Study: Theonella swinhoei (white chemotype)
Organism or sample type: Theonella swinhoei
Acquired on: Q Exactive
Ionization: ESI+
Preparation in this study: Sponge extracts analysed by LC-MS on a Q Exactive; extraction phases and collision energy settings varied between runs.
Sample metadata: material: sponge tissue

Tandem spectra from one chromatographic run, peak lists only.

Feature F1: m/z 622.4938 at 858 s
Peak: 185.0980 / 9
Peak: 519.4298 / 27
Peak: 520.4337 / 14
Peak: 523.3328 / 7
Peak: 538.2564 / 17
Peak: 565.2443 / 6
Peak: 578.5035 / 60
Peak: 579.5074 / 35
Peak: 580.5103 / 11
Peak: 582.4075 / 100

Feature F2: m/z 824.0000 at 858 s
Peak: 183.1376 / 13
Peak: 184.0735 / 11
Peak: 284.1857 / 17
Peak: 340.3208 / 100
Peak: 341.3236 / 15
Peak: 530.4124 / 13
Peak: 546.4427 / 46
Peak: 547.4484 / 33
Peak: 548.4424 / 11
Peak: 623.4974 / 41

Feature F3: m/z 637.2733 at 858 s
Peak: 104.1073 / 20
Peak: 184.0731 / 66
Peak: 311.2572 / 71
Peak: 312.2608 / 27
Peak: 313.2730 / 19
Peak: 533.4470 / 100
Peak: 534.4498 / 54
Peak: 577.4308 / 16
Peak: 594.4041 / 50
Peak: 595.4111 / 20

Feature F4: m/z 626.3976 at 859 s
Peak: 185.0981 / 12
Peak: 523.3345 / 7
Peak: 538.2575 / 11
Peak: 539.2607 / 6
Peak: 565.2443 / 5
Peak: 580.5110 / 7
Peak: 582.4083 / 100
Peak: 583.4114 / 45
Peak: 584.4196 / 25
Peak: 626.3981 / 10

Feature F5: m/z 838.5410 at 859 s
Peak: 92.1055 / 7
Peak: 134.0966 / 5
Peak: 546.4413 / 100
Peak: 547.4445 / 55
Peak: 548.4481 / 9
Peak: 564.4521 / 18
Peak: 565.4548 / 8

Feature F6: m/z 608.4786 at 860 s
Peak: 92.1053 / 7
Peak: 104.1072 / 6
Peak: 184.0731 / 27
Peak: 505.4142 / 36
Peak: 506.4189 / 18
Peak: 564.4881 / 100
Peak: 565.4915 / 49
Peak: 566.4117 / 4
Peak: 566.4942 / 11
Peak: 608.4789 / 4

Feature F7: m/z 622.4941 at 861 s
Peak: 184.0734 / 8
Peak: 519.4305 / 36
Peak: 520.4326 / 15
Peak: 563.4216 / 5
Peak: 576.4892 / 5
Peak: 578.5041 / 100
Peak: 579.5073 / 49
Peak: 580.4266 / 4
Peak: 580.5109 / 10

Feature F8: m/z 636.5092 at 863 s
Peak: 104.1075 / 18
Peak: 184.0734 / 68
Peak: 311.2576 / 65
Peak: 312.2605 / 13
Peak: 533.4460 / 100
Peak: 534.4481 / 43
Peak: 535.4539 / 7
Peak: 577.4340 / 14
Peak: 592.4815 / 15
Peak: 594.4070 / 27

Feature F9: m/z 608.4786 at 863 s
Peak: 184.0733 / 24
Peak: 505.4154 / 29
Peak: 506.4203 / 13
Peak: 562.4690 / 4
Peak: 564.4885 / 100
Peak: 565.4919 / 48
Peak: 566.4935 / 11
Peak: 608.4725 / 4

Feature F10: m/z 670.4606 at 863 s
Peak: 184.0734 / 12
Peak: 567.3999 / 12
Peak: 626.4708 / 100
Peak: 627.4741 / 48
Peak: 628.4713 / 14

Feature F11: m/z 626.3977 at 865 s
Peak: 184.0902 / 5
Peak: 185.0984 / 10
Peak: 523.3348 / 4
Peak: 538.2586 / 8
Peak: 539.2604 / 4
Peak: 582.4084 / 100
Peak: 583.4114 / 47
Peak: 584.4183 / 30
Peak: 585.4224 / 9
Peak: 626.3965 / 10

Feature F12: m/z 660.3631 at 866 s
Peak: 92.1122 / 8
Peak: 104.1072 / 10
Peak: 184.0734 / 30
Peak: 231.0434 / 30
Peak: 233.0424 / 100
Peak: 234.0482 / 19
Peak: 235.0423 / 6
Peak: 277.0334 / 22
Peak: 335.1825 / 10
Peak: 616.3725 / 13

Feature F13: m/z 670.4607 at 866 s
Peak: 92.1058 / 7
Peak: 184.0736 / 11
Peak: 567.3956 / 11
Peak: 568.3992 / 6
Peak: 626.4706 / 100
Peak: 627.4756 / 39
Peak: 628.4689 / 18

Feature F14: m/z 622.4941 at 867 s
Peak: 184.0735 / 9
Peak: 519.4310 / 39
Peak: 520.4344 / 18
Peak: 538.2567 / 11
Peak: 563.4221 / 4
Peak: 565.2411 / 6
Peak: 578.5042 / 100
Peak: 579.5079 / 53
Peak: 580.4241 / 5
Peak: 580.5109 / 11

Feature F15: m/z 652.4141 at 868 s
Peak: 92.1125 / 11
Peak: 104.1073 / 8
Peak: 184.0733 / 53
Peak: 185.0988 / 8
Peak: 256.1658 / 6
Peak: 563.3240 / 7
Peak: 608.4191 / 100
Peak: 609.4218 / 34
Peak: 610.4354 / 52
Peak: 650.4829 / 7

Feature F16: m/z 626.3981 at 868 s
Peak: 127.0326 / 7
Peak: 184.0903 / 7
Peak: 185.0984 / 13
Peak: 523.3332 / 8
Peak: 539.2587 / 5
Peak: 582.4089 / 100
Peak: 583.4119 / 61
Peak: 584.4189 / 45
Peak: 585.4216 / 15
Peak: 626.3962 / 10

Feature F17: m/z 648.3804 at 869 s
Peak: 104.1073 / 10
Peak: 184.0733 / 100
Peak: 191.0489 / 63
Peak: 192.0570 / 24
Peak: 414.3647 / 7
Peak: 561.3126 / 50
Peak: 562.3160 / 25
Peak: 563.3259 / 40
Peak: 633.9276 / 7
Peak: 648.3795 / 39

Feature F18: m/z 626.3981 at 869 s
Peak: 184.0901 / 6
Peak: 185.0981 / 13
Peak: 523.3350 / 8
Peak: 538.2554 / 10
Peak: 565.2450 / 5
Peak: 580.5107 / 8
Peak: 582.4081 / 100
Peak: 583.4111 / 47
Peak: 584.4186 / 29
Peak: 626.3967 / 11

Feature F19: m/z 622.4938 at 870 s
Peak: 184.0731 / 7
Peak: 185.0983 / 10
Peak: 519.4301 / 31
Peak: 520.4335 / 16
Peak: 523.3354 / 5
Peak: 538.2560 / 10
Peak: 578.5043 / 70
Peak: 579.5074 / 40
Peak: 580.5101 / 11
Peak: 582.4081 / 100

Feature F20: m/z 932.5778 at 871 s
Peak: 104.1074 / 37
Peak: 171.0516 / 7
Peak: 184.0743 / 12
Peak: 199.1327 / 100
Peak: 200.1361 / 13
Peak: 215.1283 / 48
Peak: 216.1309 / 9
Peak: 302.3736 / 7
Peak: 419.2492 / 8
Peak: 546.4401 / 11

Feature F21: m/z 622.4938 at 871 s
Peak: 184.0732 / 8
Peak: 519.4305 / 37
Peak: 520.4335 / 14
Peak: 563.4230 / 4
Peak: 576.4882 / 7
Peak: 578.5042 / 100
Peak: 579.5074 / 50
Peak: 580.5099 / 11

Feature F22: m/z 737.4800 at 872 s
Peak: 513.3395 / 20
Peak: 514.3453 / 5
Peak: 735.4647 / 93
Peak: 737.4783 / 100

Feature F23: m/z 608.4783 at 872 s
Peak: 184.0734 / 18
Peak: 505.4146 / 32
Peak: 506.4176 / 15
Peak: 564.4883 / 100
Peak: 565.4913 / 50
Peak: 566.4946 / 11

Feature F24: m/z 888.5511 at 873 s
Peak: 69.0471 / 5
Peak: 92.1125 / 17
Peak: 98.1088 / 6
Peak: 104.1073 / 7
Peak: 184.0729 / 12
Peak: 199.1328 / 100
Peak: 215.1275 / 38
Peak: 259.1548 / 8
Peak: 419.2509 / 23
Peak: 455.0128 / 6

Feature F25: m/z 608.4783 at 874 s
Peak: 184.0732 / 16
Peak: 505.4143 / 34
Peak: 506.4177 / 14
Peak: 564.4882 / 100
Peak: 565.4916 / 45
Peak: 566.4927 / 8

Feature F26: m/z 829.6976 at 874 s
Peak: 92.1125 / 8
Peak: 115.0868 / 100
Peak: 116.0904 / 5
Peak: 184.0728 / 11
Peak: 379.3324 / 25
Peak: 380.3338 / 4
Peak: 397.3416 / 39
Peak: 398.3481 / 9
Peak: 415.3521 / 32
Peak: 416.3553 / 15

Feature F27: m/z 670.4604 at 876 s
Peak: 115.0869 / 6
Peak: 184.0730 / 15
Peak: 567.3989 / 14
Peak: 626.4711 / 100
Peak: 627.4736 / 51
Peak: 628.4706 / 21

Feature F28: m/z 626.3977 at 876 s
Peak: 184.0904 / 6
Peak: 185.0983 / 11
Peak: 523.3342 / 5
Peak: 582.4080 / 100
Peak: 583.4116 / 46
Peak: 584.4182 / 31
Peak: 585.4224 / 9
Peak: 626.3984 / 9

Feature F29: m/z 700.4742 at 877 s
Peak: 184.0732 / 10
Peak: 261.0580 / 9
Peak: 296.2945 / 100
Peak: 297.2970 / 19
Peak: 656.4883 / 36
Peak: 657.4873 / 10

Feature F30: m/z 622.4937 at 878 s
Peak: 184.0732 / 9
Peak: 185.0982 / 4
Peak: 519.4305 / 39
Peak: 520.4336 / 17
Peak: 538.2574 / 5
Peak: 578.5041 / 100
Peak: 579.5073 / 50
Peak: 580.5086 / 13
